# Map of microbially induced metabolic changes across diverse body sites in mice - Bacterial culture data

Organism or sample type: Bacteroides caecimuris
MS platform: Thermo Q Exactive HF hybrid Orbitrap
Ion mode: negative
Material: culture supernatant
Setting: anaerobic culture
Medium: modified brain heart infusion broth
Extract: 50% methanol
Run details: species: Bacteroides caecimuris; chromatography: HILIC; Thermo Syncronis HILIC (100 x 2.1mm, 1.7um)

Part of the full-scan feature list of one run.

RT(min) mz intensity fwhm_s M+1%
2.28 201.957 1.6e4 29 -
2.29 101.024 3.1e4 17 -
2.29 239.076 2.1e4 13 -
2.29 365.095 1.8e4 16 -
2.30 345.129 3.0e4 12 17
2.30 275.993 1.7e4 14 15
2.30 227.091 1.5e4 13 -
2.30 367.110 1.3e4 13 -
2.31 116.996 2.3e4 4 -
2.31 483.244 1.8e4 13 27
2.31 115.897 1.7e4 4 -
2.31 261.058 1.5e4 14 -
2.31 473.163 1.3e4 13 22
2.33 361.160 2.2e4 15 -
2.34 219.959 1.3e4 15 -
2.35 451.181 6.6e4 12 20
2.35 100.952 3.1e4 10 -
2.35 115.943 2.4e4 11 -
2.35 259.074 2.2e4 15 12
2.35 204.050 2.0e4 19 -
2.35 119.058 1.5e4 12 -
2.35 171.040 1.3e4 15 -
2.36 467.212 6.8e4 12 21
2.36 187.021 3.9e4 25 6
2.36 293.074 2.7e4 18 16
2.36 226.084 1.6e4 14 -
2.36 341.043 1.5e4 18 16
2.36 310.103 1.3e4 16 8
2.38 141.019 2.1e4 10 -
2.38 326.134 1.8e4 17 16
2.38 489.194 1.5e4 13 -
2.39 100.914 2.9e4 4 -
2.39 115.897 2.3e4 4 -
2.40 309.105 1.3e4 20 -
2.44 231.043 2.3e4 10 16
2.44 185.056 1.5e4 17 -
2.45 83.025 5.4e4 16 -
2.45 117.928 2.0e4 42 -
2.46 343.149 6.4e4 20 16
2.48 100.952 2.3e4 27 -
2.49 146.927 1.7e4 21 -
2.51 100.914 2.3e4 11 -
2.54 234.819 2.8e4 29 -
2.57 83.025 5.8e4 11 -
2.57 127.039 1.3e4 12 -
2.59 202.108 7.1e4 15 10
2.64 192.066 1.0e5 19 10
2.64 117.055 2.7e4 14 -
2.64 131.054 1.5e4 15 -
2.65 100.926 1.6e4 7 -
2.68 88.040 7.6e4 13 -
2.68 73.029 7.2e4 18 -
2.72 313.835 1.3e4 33 -
2.73 57.975 1.8e4 36 -
2.74 83.025 5.7e4 12 -
2.75 190.017 8.9e4 6 6
2.75 312.835 5.3e4 36 -
2.75 112.040 2.6e4 11 -
2.79 328.808 1.6e4 32 -
2.79 260.103 1.6e4 17 15
2.79 146.927 1.6e4 4 -
2.83 291.082 1.4e4 18 -
2.83 157.870 1.3e4 10 -
2.84 197.056 9.0e4 9 -
2.84 117.055 4.2e4 14 -
2.84 157.871 1.6e4 21 -
2.87 259.074 1.2e5 22 -
2.87 176.038 9.3e4 14 -
2.87 116.035 3.0e4 5 -
2.87 157.872 1.8e4 18 -
2.89 184.043 1.3e4 11 -
2.91 198.022 3.0e4 7 13
2.91 161.045 3.0e4 17 -
2.91 216.087 2.4e4 13 -
2.91 221.949 2.2e4 15 -
2.91 153.868 2.0e4 20 -
2.91 244.027 1.7e4 7 13
2.91 155.865 1.5e4 18 -
2.91 178.880 1.3e4 28 -
2.92 197.056 8.7e4 8 9
2.92 83.025 6.0e4 12 -
2.92 155.873 4.5e4 26 -
2.92 116.035 3.7e4 14 6
2.92 313.049 2.0e4 11 -
2.93 146.927 1.3e4 5 -
2.94 173.925 1.8e4 69 -
2.94 226.801 1.4e4 22 -
2.96 188.092 2.9e4 25 -
2.96 247.809 1.8e4 29 -
3.01 244.075 3.9e4 23 8
3.02 188.056 6.4e4 18 7
3.02 146.927 1.6e4 5 -
3.02 472.101 1.3e4 11 26
3.03 182.045 1.3e4 20 -
3.05 366.092 1.8e4 14 -
3.06 231.043 2.4e4 17 11
3.13 370.973 2.2e4 16 11
3.13 85.999 2.0e4 30 -
3.13 96.960 1.5e4 55 -
3.13 146.927 1.3e4 5 -
